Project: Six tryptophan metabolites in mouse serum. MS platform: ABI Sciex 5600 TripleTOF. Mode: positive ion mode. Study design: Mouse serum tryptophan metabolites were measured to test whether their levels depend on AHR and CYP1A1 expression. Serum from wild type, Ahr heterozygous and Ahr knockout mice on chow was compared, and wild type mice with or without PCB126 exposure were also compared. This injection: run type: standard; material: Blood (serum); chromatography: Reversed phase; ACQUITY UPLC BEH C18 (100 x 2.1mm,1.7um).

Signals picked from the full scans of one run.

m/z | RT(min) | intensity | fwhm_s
909.5047 | 16.84 | 5.7e2 | 21
796.7385 | 16.88 | 1.0e3 | 16
392.2863 | 16.88 | 6.5e2 | 18
115.9632 | 16.88 | 5.4e2 | 21
790.5488 | 16.88 | 4.5e2 | 21
136.1105 | 16.88 | 4.4e2 | 31
341.3052 | 16.92 | 8.1e2 | 16
423.2575 | 16.97 | 9.4e2 | 26
627.5390 | 16.97 | 8.2e2 | 23
320.1620 | 16.97 | 4.7e2 | 21
186.2216 | 16.97 | 3.6e2 | 13
766.5588 | 17.01 | 8.9e2 | 16
932.5116 | 17.01 | 7.3e2 | 16
392.7802 | 17.01 | 4.7e2 | 16
377.3250 | 17.05 | 9.2e2 | 21
492.3459 | 17.05 | 8.8e2 | 23
126.9593 | 17.05 | 8.8e2 | 39
726.5443 | 17.05 | 7.5e2 | 21
502.3269 | 17.05 | 4.4e2 | 16
407.7536 | 17.09 | 7.8e2 | 23
508.3680 | 17.09 | 5.1e2 | 18
78.9992 | 17.09 | 3.5e2 | 31
406.8365 | 17.14 | 8.5e2 | 44
838.5480 | 17.18 | 1.0e3 | 13
829.5663 | 17.18 | 1.0e3 | 39
783.0756 | 17.18 | 8.6e2 | 18
485.2368 | 17.18 | 6.4e2 | 18
420.7609 | 17.22 | 9.4e2 | 49
803.5593 | 17.22 | 6.7e2 | 31
872.5170 | 17.22 | 5.3e2 | 23
420.2656 | 17.22 | 4.3e2 | 18
824.5489 | 17.27 | 1.0e3 | 23
384.3234 | 17.27 | 1.0e3 | 23
766.5693 | 17.27 | 8.0e2 | 21
813.6964 | 17.35 | 9.8e2 | 16
435.7668 | 17.35 | 6.6e2 | 13
90.5065 | 17.35 | 2.8e2 | 18
773.6390 | 17.40 | 1.0e3 | 21
749.5836 | 17.40 | 9.3e2 | 70
872.5509 | 17.40 | 6.4e2 | 16
792.7038 | 17.44 | 1.0e3 | 21
184.9864 | 17.44 | 4.9e2 | 41
195.1013 | 17.44 | 3.5e2 | 26
789.5327 | 17.48 | 9.6e2 | 23
400.7709 | 17.48 | 4.5e2 | 21
863.5165 | 17.53 | 9.2e2 | 18
849.6149 | 17.53 | 8.2e2 | 41
60.0441 | 17.53 | 7.1e2 | 145
789.0560 | 17.57 | 9.7e2 | 21
933.5004 | 17.57 | 9.4e2 | 28
441.2079 | 17.57 | 6.5e2 | 52
420.7584 | 17.57 | 5.6e2 | 16
862.6199 | 17.61 | 9.9e2 | 21
914.5261 | 17.61 | 7.8e2 | 44
728.5535 | 17.61 | 4.6e2 | 16
900.5519 | 17.66 | 8.8e2 | 26
815.0002 | 17.66 | 5.3e2 | 21
799.6662 | 17.66 | 4.8e2 | 21
414.7553 | 17.66 | 4.7e2 | 26
407.7543 | 17.70 | 1.0e3 | 26
790.5409 | 17.70 | 8.9e2 | 21
243.8834 | 17.70 | 6.1e2 | 52
480.3345 | 17.70 | 4.9e2 | 31
809.6474 | 17.74 | 8.4e2 | 18
413.7781 | 17.74 | 8.0e2 | 34
407.2552 | 17.74 | 5.7e2 | 18
409.2560 | 17.79 | 9.7e2 | 18
855.0290 | 17.79 | 9.6e2 | 26
432.7646 | 17.79 | 8.4e2 | 67
213.1091 | 17.79 | 5.7e2 | 16
399.2529 | 17.79 | 5.0e2 | 31
53.0137 | 17.79 | 2.7e2 | 31
864.5132 | 17.83 | 8.5e2 | 10
340.1884 | 17.83 | 6.3e2 | 13
800.5730 | 17.83 | 6.1e2 | 31
799.5385 | 17.83 | 6.1e2 | 13
798.6554 | 17.83 | 4.9e2 | 10
766.5569 | 17.92 | 8.9e2 | 16
785.1178 | 17.92 | 8.4e2 | 13
865.5159 | 17.92 | 8.1e2 | 13
90.5064 | 17.92 | 2.8e2 | 26
406.8408 | 17.96 | 7.1e2 | 16
813.0594 | 18.00 | 8.0e2 | 23
421.2639 | 18.00 | 7.5e2 | 28
441.2087 | 18.00 | 4.6e2 | 16
383.9736 | 18.00 | 2.4e2 | 18
817.0553 | 18.04 | 9.6e2 | 10
420.2598 | 18.04 | 9.4e2 | 10
807.9953 | 18.04 | 8.7e2 | 21
867.5327 | 18.04 | 7.2e2 | 21
830.5559 | 18.04 | 5.3e2 | 13
603.5290 | 18.09 | 1.0e3 | 23
433.2707 | 18.09 | 9.4e2 | 28
805.0664 | 18.09 | 7.7e2 | 39
874.5533 | 18.09 | 7.1e2 | 21
844.5293 | 18.09 | 7.0e2 | 13
771.5627 | 18.13 | 8.7e2 | 16
340.1839 | 18.13 | 7.7e2 | 26
435.2952 | 18.13 | 5.9e2 | 13
182.9615 | 18.13 | 5.2e2 | 21
226.1791 | 18.13 | 4.3e2 | 21
933.5193 | 18.17 | 7.1e2 | 18
742.4283 | 18.17 | 5.9e2 | 31
393.3313 | 18.17 | 4.0e2 | 31
406.3351 | 18.22 | 8.7e2 | 47
399.3039 | 18.22 | 8.2e2 | 21
920.2116 | 18.22 | 7.7e2 | 13
876.5234 | 18.22 | 6.7e2 | 21
434.2972 | 18.22 | 4.1e2 | 16
857.5819 | 18.26 | 9.9e2 | 18
469.1859 | 18.26 | 5.5e2 | 28
780.6422 | 18.26 | 5.3e2 | 18
404.7925 | 18.26 | 4.4e2 | 21
770.5484 | 18.30 | 1.0e3 | 26
309.1324 | 18.30 | 8.0e2 | 31
791.5434 | 18.30 | 7.8e2 | 8
540.4409 | 18.30 | 7.4e2 | 16
841.5658 | 18.35 | 8.7e2 | 54
458.3488 | 18.35 | 8.2e2 | 21
820.0545 | 18.35 | 6.2e2 | 34
99.9679 | 18.35 | 4.0e2 | 39
766.5364 | 18.39 | 9.8e2 | 13
809.0008 | 18.39 | 9.5e2 | 21
877.5144 | 18.39 | 6.6e2 | 49
452.3952 | 18.39 | 6.2e2 | 21
788.6726 | 18.43 | 8.0e2 | 21
798.5361 | 18.43 | 7.0e2 | 31
416.7835 | 18.43 | 6.6e2 | 16
868.5404 | 18.43 | 6.3e2 | 23
803.5496 | 18.48 | 8.7e2 | 34
435.7603 | 18.52 | 9.8e2 | 49
777.5520 | 18.52 | 7.9e2 | 10
847.6396 | 18.52 | 4.3e2 | 23
118.0859 | 18.52 | 3.3e2 | 28
436.2592 | 18.56 | 1.0e3 | 39
182.9593 | 18.56 | 5.1e2 | 21
128.9570 | 18.56 | 3.7e2 | 28
404.7864 | 18.61 | 7.0e2 | 26
195.1001 | 18.61 | 6.1e2 | 62
504.3428 | 18.61 | 5.5e2 | 41
471.7219 | 18.61 | 4.7e2 | 28
524.3695 | 18.61 | 4.0e2 | 23
150.1272 | 18.61 | 3.9e2 | 36
789.5358 | 18.65 | 9.2e2 | 18
799.6514 | 18.65 | 8.8e2 | 26
863.5184 | 18.65 | 8.3e2 | 21
877.5651 | 18.65 | 7.6e2 | 26
417.7900 | 18.65 | 7.5e2 | 18
627.5298 | 18.65 | 7.1e2 | 23
407.2557 | 18.65 | 6.2e2 | 26
243.8810 | 18.65 | 5.5e2 | 36
217.1057 | 18.65 | 4.7e2 | 34
228.1970 | 18.65 | 4.4e2 | 36
508.3674 | 18.65 | 4.2e2 | 16
801.6168 | 18.69 | 9.5e2 | 34
362.1735 | 18.69 | 5.0e2 | 18
433.2666 | 18.74 | 9.6e2 | 23
810.7203 | 18.74 | 8.1e2 | 23
793.0655 | 18.74 | 6.5e2 | 16
441.2056 | 18.74 | 6.3e2 | 39
801.5363 | 18.78 | 5.9e2 | 18
78.9978 | 18.78 | 5.1e2 | 31
750.5395 | 18.82 | 1.0e3 | 41
828.6169 | 18.82 | 8.9e2 | 13
831.0651 | 18.82 | 8.6e2 | 21
844.5184 | 18.82 | 6.6e2 | 23
340.1829 | 18.82 | 5.5e2 | 16
793.5810 | 18.82 | 4.8e2 | 34
810.0291 | 18.86 | 1.0e3 | 18
841.0763 | 18.86 | 9.7e2 | 26
900.5594 | 18.86 | 8.5e2 | 23
838.6327 | 18.86 | 6.4e2 | 31
371.3143 | 18.86 | 6.4e2 | 26
805.0601 | 18.91 | 9.7e2 | 49
748.6141 | 18.91 | 9.4e2 | 21
353.1566 | 18.91 | 9.1e2 | 26
864.0104 | 18.91 | 8.8e2 | 13
892.8691 | 18.91 | 7.7e2 | 21
432.7596 | 18.95 | 8.9e2 | 18
800.5786 | 18.95 | 7.6e2 | 26
603.5241 | 18.99 | 1.0e3 | 16
777.5565 | 18.99 | 1.0e3 | 28
400.7754 | 18.99 | 5.9e2 | 8
776.6003 | 19.04 | 1.0e3 | 28
721.5940 | 19.04 | 9.9e2 | 31
420.7624 | 19.04 | 9.1e2 | 28
870.5490 | 19.04 | 3.6e2 | 26
417.2888 | 19.04 | 3.0e2 | 34
759.5840 | 19.08 | 9.2e2 | 23
927.5287 | 19.08 | 8.5e2 | 23
406.3343 | 19.08 | 7.9e2 | 18
858.5805 | 19.08 | 6.1e2 | 21
391.7798 | 19.08 | 5.3e2 | 16
857.5894 | 19.08 | 4.9e2 | 36
225.9110 | 19.08 | 2.9e2 | 31
213.1095 | 19.12 | 7.1e2 | 26
867.5425 | 19.12 | 6.9e2 | 23
866.5378 | 19.12 | 6.9e2 | 13
910.5178 | 19.12 | 6.7e2 | 28
834.0525 | 19.12 | 5.7e2 | 18
827.0707 | 19.12 | 5.6e2 | 16
627.5296 | 19.17 | 9.3e2 | 23
766.5317 | 19.17 | 8.2e2 | 21
875.5405 | 19.17 | 7.6e2 | 21
840.5316 | 19.17 | 6.8e2 | 16
421.2641 | 19.17 | 5.7e2 | 13
173.0773 | 19.17 | 5.2e2 | 10
399.3041 | 19.17 | 3.7e2 | 10
353.1541 | 19.17 | 3.1e2 | 16
414.2734 | 19.17 | 2.8e2 | 16
429.2640 | 19.21 | 7.5e2 | 13
623.2872 | 19.21 | 6.7e2 | 10
413.7772 | 19.21 | 6.6e2 | 16
770.5559 | 19.21 | 5.5e2 | 34
404.7897 | 19.21 | 5.0e2 | 23
407.7557 | 19.21 | 4.9e2 | 10
441.7653 | 19.21 | 3.6e2 | 16
279.0952 | 19.25 | 3.7e2 | 13
217.1038 | 19.25 | 3.2e2 | 21
462.7346 | 19.25 | 3.2e2 | 16
524.3706 | 19.30 | 3.5e2 | 10
432.7663 | 19.30 | 2.5e2 | 16
105.9526 | 19.34 | 1.1e2 | 13
253.1782 | 19.38 | 6.6e1 | 16
243.8839 | 19.43 | 4.5e2 | 18
313.8120 | 19.43 | 3.7e2 | 16
116.0709 | 19.43 | 1.5e2 | 18
419.7061 | 19.43 | 1.4e2 | 10
210.8858 | 19.43 | 8.6e1 | 16
353.8319 | 19.47 | 2.9e2 | 13
249.1826 | 19.47 | 1.6e2 | 13
146.9794 | 19.47 | 8.9e1 | 10
212.8805 | 19.51 | 9.6e2 | 16
253.9072 | 19.51 | 5.4e2 | 18
331.8838 | 19.51 | 3.9e2 | 18
290.8578 | 19.51 | 3.6e2 | 28
312.8063 | 19.51 | 2.9e2 | 13
429.7331 | 19.51 | 2.8e2 | 21
425.7607 | 19.51 | 2.1e2 | 13
420.7066 | 19.51 | 1.6e2 | 13
213.8875 | 19.56 | 3.9e2 | 34
242.8855 | 19.56 | 3.6e2 | 26
360.8058 | 19.56 | 2.9e2 | 16
254.9108 | 19.56 | 1.7e2 | 10
189.8641 | 19.56 | 1.1e2 | 28
479.7102 | 19.60 | 4.1e2 | 28
402.8058 | 19.60 | 2.3e2 | 13
285.8237 | 19.60 | 1.9e2 | 16
445.7551 | 19.60 | 1.9e2 | 23
348.7793 | 19.60 | 1.7e2 | 13
403.8040 | 19.60 | 1.5e2 | 23
148.9320 | 19.64 | 4.1e2 | 23
520.7342 | 19.64 | 2.7e2 | 13
382.7872 | 19.64 | 2.5e2 | 16
368.8402 | 19.64 | 1.9e2 | 28
99.9347 | 19.64 | 1.4e2 | 21
218.9277 | 19.64 | 1.1e2 | 23
195.9109 | 19.68 | 4.6e2 | 26
149.9555 | 19.68 | 4.0e2 | 18
292.8601 | 19.68 | 1.8e2 | 21
365.7820 | 19.68 | 1.7e2 | 21
299.8225 | 19.68 | 1.6e2 | 13
280.8670 | 19.68 | 1.6e2 | 16
441.7581 | 19.68 | 1.6e2 | 10
358.8103 | 19.73 | 4.0e2 | 31
301.8885 | 19.73 | 2.7e2 | 16
498.7891 | 19.73 | 1.9e2 | 13
423.7909 | 19.77 | 2.4e2 | 13
433.7248 | 19.77 | 2.1e2 | 16
452.7170 | 19.81 | 1.7e2 | 16
